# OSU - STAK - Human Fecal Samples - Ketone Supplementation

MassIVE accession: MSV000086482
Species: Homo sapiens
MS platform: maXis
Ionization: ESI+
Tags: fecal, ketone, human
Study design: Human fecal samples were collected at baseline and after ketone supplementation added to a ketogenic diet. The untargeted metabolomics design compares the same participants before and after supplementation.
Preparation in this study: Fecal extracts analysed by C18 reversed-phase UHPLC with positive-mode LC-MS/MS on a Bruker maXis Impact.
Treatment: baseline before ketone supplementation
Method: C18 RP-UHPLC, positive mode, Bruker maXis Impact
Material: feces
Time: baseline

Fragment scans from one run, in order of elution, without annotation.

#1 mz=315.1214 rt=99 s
```text
70.0669[5]
86.0983[14]
105.0351[34]
106.0377[8]
129.1031[6]
149.0593[100]
150.0630[15]
171.1496[5]
173.1285[15]
197.0611[5]
216.1256[5]
266.0919[5]
```

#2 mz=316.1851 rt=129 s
```text
86.0987[21]
105.0342[35]
110.0716[5]
116.0705[11]
128.1038[7]
129.1015[10]
130.0666[5]
136.0810[4]
149.0591[100]
150.0647[15]
159.0704[5]
173.1273[34]
259.1213[4]
302.1276[6]
```

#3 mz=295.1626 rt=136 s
```text
70.0682[4]
84.0839[5]
86.0976[3]
91.0558[9]
108.0475[4]
118.0665[4]
119.0502[14]
120.0824[7]
129.1034[7]
130.0865[4]
136.0756[100]
137.0786[12]
140.0790[4]
```

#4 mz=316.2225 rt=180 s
```text
84.0830[8]
86.0982[100]
87.1016[6]
105.0340[11]
110.0731[5]
120.0824[13]
129.1032[8]
132.1035[6]
149.0591[49]
150.0646[6]
156.0817[6]
157.1334[70]
158.1358[7]
245.1848[5]
```

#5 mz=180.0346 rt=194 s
```text
91.0552[5]
106.0651[6]
120.0825[6]
137.0164[78]
138.0179[4]
139.0628[4]
165.0119[100]
166.0165[11]
167.0072[9]
180.0352[10]
```

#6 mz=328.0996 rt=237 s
```text
123.0264[5]
124.0283[5]
129.0704[6]
133.0650[5]
149.0608[12]
150.0895[5]
157.0652[12]
168.1031[11]
185.0595[20]
213.0534[100]
214.0580[5]
216.0849[7]
241.0296[5]
297.0544[8]
```

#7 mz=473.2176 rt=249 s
```text
110.0728[7]
145.1004[20]
163.0749[21]
168.1009[5]
173.0952[6]
180.1008[18]
181.1047[5]
191.1067[100]
192.1096[21]
219.1018[64]
220.1065[5]
293.1881[5]
345.1798[7]
470.2753[6]
```

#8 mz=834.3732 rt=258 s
```text
180.1015[100]
181.1048[11]
305.1854[13]
306.1897[2]
530.1959[17]
531.2000[6]
```

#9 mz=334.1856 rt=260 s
```text
105.0353[31]
119.0852[5]
131.0697[5]
137.1025[5]
139.0754[7]
145.0989[5]
149.0595[100]
150.0633[12]
161.1325[11]
162.1342[5]
165.0536[5]
174.0865[5]
243.1460[7]
257.1678[7]
```

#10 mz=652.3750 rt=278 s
```text
86.0987[35]
102.0575[18]
129.1025[100]
183.1161[16]
200.1389[27]
228.1362[24]
229.1192[18]
311.1697[24]
375.2234[31]
410.2381[17]
428.2502[16]
499.2856[34]
575.3370[19]
612.3719[17]
```

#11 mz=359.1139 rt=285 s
```text
105.0338[7]
109.0661[7]
111.0800[6]
123.0801[5]
133.1024[8]
147.1173[9]
261.1865[7]
283.0564[6]
311.0506[6]
329.0660[100]
330.0671[15]
344.0927[7]
357.2783[8]
359.1105[18]
```

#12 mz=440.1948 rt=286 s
```text
117.0338[9]
145.0277[51]
149.0602[9]
168.1014[8]
177.0540[100]
178.0584[19]
195.0882[6]
201.0544[7]
265.0842[7]
293.0823[8]
307.0971[8]
308.0709[6]
325.1065[24]
351.0844[12]
```

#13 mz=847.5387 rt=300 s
```text
135.1194[3]
149.1304[2]
195.1367[3]
215.1745[3]
221.1513[3]
247.1680[3]
263.2013[4]
311.2729[3]
321.2587[3]
339.2678[10]
357.2788[100]
358.2829[30]
359.2887[4]
375.2930[3]
```

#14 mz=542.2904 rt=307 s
```text
103.0419[4]
123.0430[4]
162.1121[100]
163.1169[11]
191.1775[4]
195.0846[4]
203.1817[3]
209.0767[4]
339.1745[5]
355.2625[10]
356.2667[3]
381.1818[7]
483.2176[13]
484.2121[3]
```

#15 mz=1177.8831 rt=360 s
```text
339.2674[5]
357.2781[100]
358.2814[27]
359.2844[3]
375.2886[19]
376.2919[5]
767.5819[3]
785.5928[14]
786.5964[7]
```

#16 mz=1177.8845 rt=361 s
```text
339.2677[5]
357.2784[100]
358.2816[25]
359.2845[4]
375.2892[17]
376.2923[5]
767.5820[2]
785.5938[11]
786.5964[6]
```

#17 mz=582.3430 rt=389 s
```text
123.0421[4]
135.1166[5]
149.1327[4]
162.0548[100]
163.0610[5]
181.0822[6]
190.0491[55]
191.0531[6]
208.0598[78]
209.0679[7]
281.1389[4]
311.2726[4]
337.1121[5]
357.2764[19]
```

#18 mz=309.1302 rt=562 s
```text
85.1039[64]
113.0591[66]
121.0637[93]
123.0420[100]
163.0748[86]
181.0827[98]
207.0996[84]
221.1138[66]
251.0876[75]
251.1249[96]
253.1430[73]
307.1146[65]
307.1479[95]
307.1919[65]
```

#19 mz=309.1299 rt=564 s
```text
95.0872[45]
107.0863[64]
116.1095[54]
121.1019[79]
122.0686[46]
123.0400[84]
123.0805[85]
145.1016[79]
181.0810[45]
251.0916[60]
251.1225[68]
307.1157[47]
307.1512[100]
309.1306[72]
```

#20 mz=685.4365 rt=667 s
```text
123.0421[5]
137.0576[3]
181.0823[2]
195.0979[2]
197.0764[2]
209.0757[2]
223.0925[3]
237.1054[2]
255.1197[3]
311.1481[2]
329.1577[2]
369.1863[2]
683.5923[3]
685.4362[100]
```

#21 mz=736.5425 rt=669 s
```text
74.0992[100]
75.1014[7]
121.0620[4]
123.0424[12]
137.0571[5]
181.0819[5]
195.0985[5]
209.0794[4]
211.0956[4]
237.1073[4]
255.1186[10]
329.1541[6]
385.1794[4]
387.1971[5]
```

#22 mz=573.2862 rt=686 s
```text
123.0416[100]
137.0572[68]
179.0681[32]
181.0838[57]
195.0975[36]
197.0775[49]
209.0776[31]
237.1094[37]
251.1241[29]
253.1407[39]
255.1194[54]
295.1514[30]
311.1442[24]
329.1536[38]
```

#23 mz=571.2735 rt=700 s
```text
123.0417[100]
137.0578[53]
181.0840[61]
193.0816[29]
195.0985[41]
197.0795[37]
237.1093[42]
253.1069[26]
253.1423[26]
255.1207[30]
267.1200[33]
269.1356[25]
295.1521[33]
329.1568[29]
```

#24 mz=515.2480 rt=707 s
```text
123.0419[100]
137.0581[45]
165.0516[22]
179.0680[34]
179.1040[25]
181.0836[55]
193.0832[33]
195.0997[39]
197.0780[43]
209.0786[38]
237.1107[56]
255.1188[36]
267.1212[26]
325.1616[36]
```

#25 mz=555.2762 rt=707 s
```text
123.0421[100]
137.0580[33]
179.1033[25]
181.0834[63]
193.0818[32]
195.0992[28]
197.0779[26]
209.0770[48]
223.0933[25]
237.1125[64]
251.1252[25]
255.1195[30]
295.1502[23]
311.1463[30]
```

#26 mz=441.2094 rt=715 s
```text
123.0421[100]
137.0578[32]
179.0694[21]
181.0829[34]
193.0847[32]
197.0769[31]
209.0777[31]
223.0926[29]
235.1308[22]
237.1112[50]
251.1241[31]
255.1211[37]
267.1204[19]
283.1178[18]
```
